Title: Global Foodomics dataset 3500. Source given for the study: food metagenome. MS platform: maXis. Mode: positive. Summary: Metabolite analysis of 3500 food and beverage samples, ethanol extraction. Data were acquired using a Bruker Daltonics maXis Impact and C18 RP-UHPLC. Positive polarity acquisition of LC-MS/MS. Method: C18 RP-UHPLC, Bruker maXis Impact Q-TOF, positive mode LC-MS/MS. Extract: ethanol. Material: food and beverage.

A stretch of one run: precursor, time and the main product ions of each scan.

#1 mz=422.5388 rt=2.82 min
m/z  rel_int
98.9737  28
131.0009  61
149.0120  100
167.0206  57
393.9691  44
415.9639  25

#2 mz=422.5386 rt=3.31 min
m/z  rel_int
131.0001  71
149.0114  100
166.9841  21
167.0227  52
223.0484  16

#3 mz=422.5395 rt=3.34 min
m/z  rel_int
131.0007  80
149.0131  100
167.0210  22
307.4883  16
317.4955  17
327.4886  20
338.5018  17
376.5186  20

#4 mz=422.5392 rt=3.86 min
m/z  rel_int
131.0006  100
149.0119  69
167.0254  45
415.9718  18

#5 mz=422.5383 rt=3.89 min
m/z  rel_int
112.9897  15
131.0010  100
149.0110  90
167.0235  58
233.0356  21
393.9650  18

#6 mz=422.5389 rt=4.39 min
m/z  rel_int
131.0019  68
149.0126  100
167.0228  57
333.0630  33
385.0453  23

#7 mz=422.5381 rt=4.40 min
m/z  rel_int
131.0003  100
149.0105  93
167.0204  58
297.4857  36
307.4893  24
308.4910  19
317.4945  24
329.4979  19
337.4973  29
376.5207  18

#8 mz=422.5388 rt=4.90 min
m/z  rel_int
131.0011  93
149.0109  100
167.0209  31
276.9991  16
297.9845  14
393.9744  14

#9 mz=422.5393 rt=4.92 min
m/z  rel_int
131.0004  99
149.0102  100
167.0251  33
223.0518  13
393.9688  17
415.9696  14

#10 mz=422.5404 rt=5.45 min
m/z  rel_int
131.0022  100
149.0128  32
167.0224  35
317.9983  11

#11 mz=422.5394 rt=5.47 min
m/z  rel_int
112.9894  23
131.0011  100
149.0117  67
167.0214  37
223.0474  13
331.9523  13
393.9704  14
413.9729  19

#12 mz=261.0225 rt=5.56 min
m/z  rel_int
112.9920  6
131.0006  75
137.0126  5
149.0124  100
166.9774  9
167.0220  49
168.9776  7
184.9880  10
186.9853  8

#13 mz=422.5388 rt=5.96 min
m/z  rel_int
131.0001  74
149.0112  100
167.0254  54
415.9767  20

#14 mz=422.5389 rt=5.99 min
m/z  rel_int
112.9888  20
131.0005  68
149.0112  100
167.0249  68
393.9729  21

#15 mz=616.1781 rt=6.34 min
m/z  rel_int
393.9662  3
415.9725  2
437.1954  10
438.1945  3
455.9948  3
457.9916  1
475.9803  2
477.9875  4
498.1436  2
499.1581  1
540.0067  8
555.1758  3
557.1641  30
558.0155  4
558.1695  11
559.1630  2
614.1786  8
616.1774  100

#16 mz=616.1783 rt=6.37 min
m/z  rel_int
240.1716  2
415.9607  1
455.9895  2
476.0009  2
477.9898  3
498.1537  1
540.0067  5
555.1667  3
557.1632  29
558.0192  4
558.1657  12
559.1675  1
614.1890  6
616.1779  100

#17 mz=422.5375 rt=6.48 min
m/z  rel_int
131.0011  98
149.0101  100
167.0219  50
184.0716  29

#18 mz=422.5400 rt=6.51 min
m/z  rel_int
130.9990  72
149.0111  100
167.0224  40
331.9524  18
393.9664  21

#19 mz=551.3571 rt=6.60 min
m/z  rel_int
109.0771  4
124.0884  2
126.1029  4
150.1016  2
153.0661  8
162.1023  3
168.1132  3
170.0926  26
171.0971  4
180.1095  4
184.0744  4
197.1375  10
224.1017  7
225.1131  3
241.1290  53
242.1316  5
507.3655  5
508.3687  4
551.3605  100

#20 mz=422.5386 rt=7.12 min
m/z  rel_int
131.0009  73
149.0103  100
167.0212  54
184.0731  23

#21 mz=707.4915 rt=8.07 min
m/z  rel_int
133.0878  3
184.0729  10
707.4915  100

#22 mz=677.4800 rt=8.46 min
m/z  rel_int
184.0753  19
351.2230  7
353.2655  10
367.1992  19
677.4787  100

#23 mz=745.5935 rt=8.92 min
m/z  rel_int
93.0693  4
119.0860  5
121.1001  4
184.0727  100
185.0761  5
266.2837  5
279.2682  11
364.2608  14
385.2741  86
386.2797  16
601.5067  8
603.5313  7
605.5524  13
606.5567  6
607.5048  9
742.5789  3

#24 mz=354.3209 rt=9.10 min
m/z  rel_int
86.0956  6
124.9995  22
184.0733  100
185.0738  5
264.2690  74
265.2706  12

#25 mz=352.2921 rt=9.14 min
m/z  rel_int
86.0963  5
124.9994  17
184.0730  100
185.0745  3
264.2684  56
265.2714  13

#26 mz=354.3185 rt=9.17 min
m/z  rel_int
82.0658  3
86.0978  4
117.0742  5
124.9998  27
184.0729  100
185.0757  9
264.2684  79
265.2714  16

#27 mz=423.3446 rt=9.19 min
m/z  rel_int
184.0709  14
423.3443  100

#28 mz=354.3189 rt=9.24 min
m/z  rel_int
104.1093  5
117.0711  7
124.9988  21
184.0724  100
185.0749  9
256.2672  7
264.2683  69
265.2699  15

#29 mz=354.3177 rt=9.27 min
m/z  rel_int
86.0965  12
98.9863  5
124.9998  24
184.0729  100
264.2673  82
265.2697  16

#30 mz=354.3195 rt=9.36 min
m/z  rel_int
82.0625  5
117.0726  6
124.9992  11
184.0728  100
264.2699  51
265.2744  9

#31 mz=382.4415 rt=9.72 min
m/z  rel_int
382.4413  100

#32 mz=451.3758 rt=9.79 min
m/z  rel_int
451.3770  100

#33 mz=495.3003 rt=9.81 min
m/z  rel_int
494.5650  56
495.1952  2
495.3004  100
495.5696  21

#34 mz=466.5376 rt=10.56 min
m/z  rel_int
242.2919  4
464.5174  9
466.5342  100

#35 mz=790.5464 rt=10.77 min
m/z  rel_int
164.0083  8
184.0732  100
185.0766  6
627.5399  4
649.5188  14
650.5217  6
747.4926  7
790.5395  12

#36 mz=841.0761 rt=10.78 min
m/z  rel_int
87.0443  19
117.0900  13
146.9799  29
175.1351  11
184.0737  100
200.1172  20
417.2474  27
475.2866  32
533.3253  26
575.5229  15
576.5089  11
591.3696  21
592.3745  14
628.5343  13
649.4097  11
650.4152  13
765.5027  30
779.5214  11
780.5524  16
781.5423  13
837.6042  11

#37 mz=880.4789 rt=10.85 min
m/z  rel_int
184.0733  85
303.9839  8
305.9805  100
306.9805  16
307.9819  7
575.5078  4
878.4804  4
880.4767  49

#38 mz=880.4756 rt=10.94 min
m/z  rel_int
104.1070  6
184.0733  66
185.0765  7
303.9891  7
305.9805  100
306.9821  24
307.9810  8
575.5018  3
880.4778  52

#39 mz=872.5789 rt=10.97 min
m/z  rel_int
81.0321  2
87.0441  5
117.0929  4
184.0746  6
200.1197  2
203.1252  2
229.1387  3
268.0003  3
319.2159  2
417.2389  3
475.2868  4
533.3265  4
534.3311  2
575.5017  3
591.3779  6
628.5440  2
649.4181  4
707.4545  3
765.4990  5
849.5722  2
872.5743  100

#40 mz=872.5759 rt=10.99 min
m/z  rel_int
87.0453  8
157.1194  4
177.1180  3
184.0754  8
229.1431  2
284.0015  3
417.2480  4
475.2889  4
533.3289  4
575.5114  4
591.3727  4
627.5211  3
649.4163  4
707.4570  4
849.5696  4
870.0911  4
870.6012  2
872.5745  100
